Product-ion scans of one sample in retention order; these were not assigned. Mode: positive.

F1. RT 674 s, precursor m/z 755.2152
199.802 (23), 259.187 (26), 361.240 (26), 395.269 (46), 409.285 (28), 419.350 (24), 424.282 (24), 425.281 (22), 438.310 (34), 438.809 (39), 453.818 (26), 467.836 (28), 496.348 (22), 496.853 (23), 511.353 (23), 511.865 (31), 539.190 (25), 563.414 (24), 593.403 (28), 612.443 (36), 687.142 (26), 689.474 (22), 702.475 (23), 706.182 (152), 706.518 (253), 706.767 (23), 706.850 (260), 707.186 (117), 707.520 (37), 707.847 (35), 731.205 (25), 735.858 (28), 736.219 (28), 740.199 (30), 755.218 (999)

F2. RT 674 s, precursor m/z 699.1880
99.087 (209), 117.096 (541), 157.111 (232), 157.129 (232), 175.141 (281), 215.178 (248), 233.186 (256), 313.211 (379), 322.226 (418), 351.241 (579), 371.257 (300), 380.264 (758), 380.762 (347), 389.266 (441), 409.285 (816), 409.789 (271), 429.308 (226), 438.307 (538), 438.808 (285), 447.315 (807), 466.325 (241), 467.329 (822), 467.829 (374), 487.351 (261), 496.358 (999), 496.854 (509), 505.361 (423), 506.357 (325), 516.379 (209), 525.376 (527), 525.876 (369), 553.389 (214), 554.390 (460), 554.899 (258), 563.400 (251), 622.456 (329)

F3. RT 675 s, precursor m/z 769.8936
103.078 (17), 233.187 (17), 289.170 (17), 380.262 (27), 388.266 (20), 389.268 (23), 402.268 (16), 417.282 (21), 438.808 (24), 446.305 (20), 447.306 (22), 460.322 (35), 467.329 (22), 468.344 (18), 496.360 (21), 504.856 (28), 505.352 (19), 525.375 (25), 554.392 (18), 561.386 (15), 562.398 (21), 563.397 (24), 679.480 (22), 706.180 (42), 706.517 (16), 720.854 (39), 721.188 (47), 721.523 (37), 721.590 (17), 721.860 (27), 769.894 (999)

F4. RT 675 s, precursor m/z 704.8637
117.097 (481), 175.141 (350), 186.135 (324), 215.157 (289), 313.211 (277), 331.220 (290), 351.240 (327), 371.257 (400), 380.266 (540), 380.763 (277), 389.271 (544), 409.284 (770), 409.789 (587), 438.307 (562), 438.806 (328), 447.314 (999), 448.316 (330), 467.333 (669), 467.832 (390), 496.354 (575), 496.853 (456), 505.360 (458), 525.375 (597), 525.879 (333), 554.391 (318), 563.400 (534), 612.441 (373), 621.446 (333), 622.448 (278), 679.495 (648)

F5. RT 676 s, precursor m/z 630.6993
87.045 (127), 90.984 (126), 133.087 (99), 151.009 (107), 156.994 (127), 158.970 (191), 182.126 (102), 221.081 (102), 306.703 (122), 311.141 (99), 331.243 (108), 338.223 (108), 366.306 (107), 377.925 (134), 379.244 (103), 391.935 (105), 397.254 (95), 447.284 (108), 453.304 (207), 467.326 (97), 475.329 (115), 482.328 (103), 488.671 (135), 492.467 (99), 496.343 (97), 505.858 (126), 525.370 (107), 578.382 (107), 587.381 (111), 609.086 (105), 613.435 (94), 629.111 (107), 630.700 (999)

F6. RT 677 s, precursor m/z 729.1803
247.840 (37), 318.176 (35), 341.228 (36), 380.764 (62), 398.242 (45), 400.777 (45), 409.295 (39), 460.311 (41), 496.853 (42), 529.357 (37), 576.929 (37), 678.602 (40), 684.747 (36), 689.489 (38), 689.741 (36), 694.169 (41), 706.179 (744), 706.514 (999), 706.742 (48), 706.852 (734), 707.178 (251), 707.390 (39), 707.517 (103), 707.605 (59), 707.857 (46), 708.180 (89), 711.242 (68), 711.520 (37), 711.780 (49), 713.818 (38), 722.664 (43), 725.530 (56), 725.858 (78), 726.180 (42), 726.854 (38), 727.171 (41)

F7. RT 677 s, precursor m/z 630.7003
90.982 (151), 151.092 (138), 163.004 (183), 197.127 (132), 230.168 (121), 261.124 (128), 289.008 (134), 329.264 (124), 356.022 (122), 367.910 (143), 371.913 (151), 380.257 (121), 388.930 (138), 405.022 (121), 416.789 (136), 438.298 (138), 438.798 (128), 446.170 (128), 446.286 (117), 481.323 (183), 483.840 (119), 516.343 (160), 553.460 (126), 581.417 (132), 612.937 (130), 620.363 (155), 627.439 (126), 630.696 (999)

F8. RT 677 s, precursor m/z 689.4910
133.096 (100), 138.122 (102), 157.140 (97), 190.938 (99), 292.194 (109), 313.213 (142), 343.234 (180), 359.041 (99), 359.229 (103), 389.277 (135), 394.241 (102), 397.266 (115), 425.278 (142), 426.268 (106), 461.804 (100), 505.353 (150), 506.350 (134), 511.357 (102), 547.862 (103), 548.392 (117), 556.382 (100), 621.468 (100), 641.459 (102), 652.716 (100), 673.799 (100), 686.484 (125), 686.652 (114), 686.832 (547), 687.165 (643), 687.502 (310), 687.840 (292), 689.491 (999)

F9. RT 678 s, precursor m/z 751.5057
115.079 (69), 186.134 (68), 230.165 (71), 373.247 (68), 380.265 (122), 389.274 (117), 390.276 (75), 395.268 (102), 409.289 (108), 419.284 (70), 424.289 (190), 447.312 (99), 460.319 (88), 467.325 (80), 482.335 (107), 483.344 (71), 496.348 (108), 505.362 (83), 511.357 (125), 511.855 (76), 512.364 (75), 540.377 (116), 563.404 (64), 569.908 (65), 651.451 (65), 706.178 (670), 706.516 (999), 706.600 (77), 706.851 (580), 706.951 (100), 707.183 (403), 707.520 (186), 707.846 (67), 708.166 (69), 724.854 (65), 749.527 (113)

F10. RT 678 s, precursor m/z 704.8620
117.097 (402), 157.113 (346), 175.143 (393), 186.135 (403), 233.188 (271), 342.237 (267), 351.242 (475), 380.260 (459), 389.269 (552), 409.286 (701), 438.307 (641), 438.807 (295), 447.314 (999), 448.314 (373), 467.329 (586), 467.831 (574), 496.349 (483), 496.855 (390), 505.358 (543), 525.375 (435), 525.882 (323), 526.378 (303), 554.397 (348), 563.405 (476), 621.450 (463), 679.491 (688)

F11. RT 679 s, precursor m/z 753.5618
117.094 (151), 186.136 (89), 263.193 (64), 337.223 (67), 371.257 (99), 371.763 (61), 389.271 (116), 395.272 (74), 409.291 (95), 429.299 (66), 438.806 (86), 453.315 (283), 460.321 (68), 467.333 (85), 467.831 (96), 482.334 (96), 482.842 (72), 511.859 (61), 525.369 (74), 525.875 (65), 540.885 (82), 651.456 (69), 679.496 (124), 680.493 (63), 706.179 (833), 706.516 (999), 706.848 (682), 707.180 (470), 707.517 (164), 707.844 (95), 708.173 (67), 721.522 (66), 749.885 (72), 750.191 (96), 750.552 (89), 751.028 (75)

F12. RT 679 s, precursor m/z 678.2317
272.941 (82), 300.182 (78), 345.213 (147), 353.255 (90), 373.254 (84), 374.258 (90), 396.261 (91), 417.796 (118), 418.780 (87), 424.792 (93), 446.299 (97), 447.314 (129), 468.324 (82), 474.176 (81), 476.690 (103), 484.345 (110), 555.386 (80), 563.871 (84), 584.435 (88), 638.798 (89), 640.975 (82), 642.209 (128), 648.162 (99), 651.461 (82), 653.137 (83), 663.957 (91), 674.726 (138), 674.979 (80), 675.812 (81), 675.879 (94), 678.233 (999)

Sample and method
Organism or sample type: Mus musculus
MS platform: maXis
Material: feces
Method: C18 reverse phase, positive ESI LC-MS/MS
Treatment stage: Post-treatment
Time: day after treatment: d8
Treatment: 2FL in drinking water
Accession: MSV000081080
